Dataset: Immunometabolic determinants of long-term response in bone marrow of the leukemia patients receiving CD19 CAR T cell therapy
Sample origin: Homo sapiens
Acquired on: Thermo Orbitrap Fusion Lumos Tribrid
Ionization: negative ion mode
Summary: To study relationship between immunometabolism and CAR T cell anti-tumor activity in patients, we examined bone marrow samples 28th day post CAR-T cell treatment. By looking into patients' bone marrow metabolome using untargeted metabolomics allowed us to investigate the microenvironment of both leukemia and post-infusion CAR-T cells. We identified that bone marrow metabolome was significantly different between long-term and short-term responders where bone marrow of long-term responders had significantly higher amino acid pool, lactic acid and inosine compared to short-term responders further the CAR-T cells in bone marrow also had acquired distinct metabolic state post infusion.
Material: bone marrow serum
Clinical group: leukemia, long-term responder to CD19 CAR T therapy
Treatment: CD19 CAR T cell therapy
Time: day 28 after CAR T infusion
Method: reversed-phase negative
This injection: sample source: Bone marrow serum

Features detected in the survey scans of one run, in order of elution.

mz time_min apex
257.8193 13.80 8.1e5
243.7905 13.80 8.1e5
255.8223 13.80 7.8e5
277.7702 13.80 7.5e5
279.7672 13.80 7.5e5
127.8702 13.80 5.9e5
155.8657 13.80 5.9e5
404.0571 13.80 4.9e5
323.7528 13.80 4.9e5
306.7501 13.80 4.6e5
159.8602 13.80 4.6e5
179.8412 13.80 4.1e5
163.8470 13.80 4.0e5
161.8500 13.80 3.9e5
406.6757 13.80 3.7e5
219.8455 13.80 3.4e5
164.8362 13.80 3.2e5
177.8449 13.80 3.0e5
259.8162 13.80 2.7e5
174.8872 13.80 2.7e5
280.8247 13.80 2.7e5
253.8194 13.80 2.7e5
181.8379 13.80 2.6e5
214.8325 13.80 2.5e5
203.8445 13.80 2.4e5
221.8425 13.80 2.3e5
188.9077 13.80 2.2e5
408.0511 13.80 2.0e5
301.7277 13.80 1.9e5
261.7753 13.80 1.8e5
225.7986 13.80 1.8e5
236.8352 13.80 1.8e5
242.7937 13.80 1.8e5
339.7241 13.81 2.3e5
224.8270 13.81 1.9e5
345.7135 13.81 1.8e5
222.8301 13.81 1.7e5
441.6448 13.82 2.3e5
136.8917 13.82 1.2e6
423.6784 13.82 5.5e5
135.8948 13.82 4.8e5
318.8169 13.82 2.2e5
325.7497 13.82 1.8e5
416.7045 13.83 1.1e6
257.8566 13.83 6.1e5
101.9338 13.83 5.3e5
234.8200 13.83 5.0e5
324.7867 13.83 4.6e5
161.9137 13.83 4.0e5
385.7065 13.83 3.6e5
333.7814 13.83 3.4e5
133.9236 13.83 3.2e5
516.6297 13.83 2.7e5
200.8512 13.83 2.6e5
439.6869 13.83 2.5e5
414.7099 13.83 2.4e5
198.8622 13.83 2.4e5
384.7661 13.83 2.4e5
283.7814 13.83 2.3e5
383.7072 13.83 2.3e5
504.6289 13.83 2.1e5
236.8172 13.83 2.0e5
235.8519 13.83 1.9e5
233.8562 13.83 1.9e5
254.8519 13.83 1.9e5
298.7878 13.83 1.9e5
128.9285 13.83 1.7e5
517.6299 13.83 1.6e5
338.7611 13.84 1.0e6
218.8525 13.84 9.7e5
487.6267 13.84 9.2e5
299.7764 13.84 8.3e5
361.7764 13.84 6.4e5
314.7845 13.84 6.2e5
438.6867 13.84 5.1e5
145.9237 13.84 4.9e5
173.8713 13.84 4.6e5
257.8466 13.84 3.9e5
201.8590 13.84 3.4e5
285.7810 13.84 3.4e5
312.8357 13.84 2.8e5
357.7821 13.84 2.6e5
455.6892 13.84 2.5e5
399.7018 13.84 2.5e5
485.6320 13.84 2.5e5
355.7634 13.84 2.2e5
296.7919 13.84 2.1e5
587.5527 13.84 2.0e5
533.6319 13.84 1.9e5
215.8594 13.84 1.8e5
496.6427 13.84 1.7e5
433.7066 13.85 3.5e5
396.7171 13.85 3.0e5
142.9290 13.85 2.2e5
222.8662 13.85 1.9e5
259.8559 13.87 4.5e5
450.7091 13.87 2.8e5
113.9264 13.87 2.6e5
184.9160 13.87 2.1e5
224.8613 13.88 1.2e6
225.8614 13.88 2.1e5
378.7785 13.89 7.5e5
212.9109 13.89 5.0e5
311.8336 13.89 4.5e5
116.9219 13.89 2.1e5
341.7889 13.89 1.9e5
370.7913 13.89 1.7e5
329.8386 13.90 4.7e5
446.7663 13.90 2.4e5
156.9966 13.91 4.0e5
173.9262 13.92 1.2e6
307.8562 13.97 9.5e5
285.9086 13.97 3.9e5
213.9186 13.97 2.1e5
336.8587 13.97 1.8e5
114.9517 13.97 5.4e5
350.8584 13.97 2.2e5
469.7814 13.97 2.0e5
236.9291 13.98 4.6e5
498.7842 13.99 2.5e5
375.8435 13.99 2.1e5
130.9365 13.99 2.0e5
152.9786 13.99 1.8e5
114.9517 14.00 5.4e5
135.9021 14.00 5.4e5
309.8566 14.00 1.9e5
154.9743 14.02 5.3e5
420.8415 14.03 4.4e5
356.8306 14.03 2.7e5
365.8844 14.03 2.6e5
163.9415 14.03 2.2e5
303.9137 14.04 1.7e5
414.0857 14.05 3.8e5
157.8631 14.05 3.1e5
142.9466 14.06 3.7e5
206.9727 14.07 1.0e6
197.9026 14.07 2.5e5
215.8685 14.09 1.1e6
315.8641 14.09 8.5e5
205.8398 14.09 7.8e5
217.8656 14.09 6.4e5
125.8732 14.09 4.3e5
127.8703 14.09 2.8e5
424.1146 14.09 1.9e5
342.8250 14.09 1.7e5
389.8645 14.10 1.8e5
116.9328 14.10 1.7e5
344.8668 14.18 3.1e5
258.9158 14.23 1.7e5
229.8743 14.25 3.2e5
383.8515 14.31 3.1e5
159.8602 14.38 2.0e5
114.9517 14.49 8.8e5
178.9779 14.49 7.0e5
142.9466 14.50 5.1e5
158.9786 14.50 3.2e5
121.0444 14.52 2.9e5
196.9412 14.58 1.1e6
115.9208 14.58 5.0e5
171.9412 14.58 2.6e5
114.9517 14.59 9.0e5
144.9424 14.59 3.6e5
154.9466 14.59 3.4e5
219.8455 14.59 2.9e5
116.9472 14.59 2.9e5
202.9133 14.80 4.5e5
256.9552 14.81 3.0e5
230.9560 14.81 1.9e5
220.9240 14.81 1.7e5
200.9332 14.83 6.8e5
188.9077 14.83 4.3e5
328.8946 14.83 2.3e5
255.8223 14.83 2.2e5
197.9403 14.84 8.9e5
162.8392 14.84 2.5e5
352.8746 14.86 2.0e5
199.9363 14.87 5.9e5
334.9115 14.87 2.1e5
248.9189 14.88 6.4e5
278.8741 14.88 3.5e5
266.9238 14.88 1.7e5
160.8422 14.89 2.7e5
257.8193 14.89 2.1e5
221.8426 14.89 1.9e5
162.8935 14.89 1.8e5
151.0708 14.90 8.5e5
152.1169 14.90 3.3e5
129.0557 14.90 2.2e5
161.0456 14.90 2.2e5
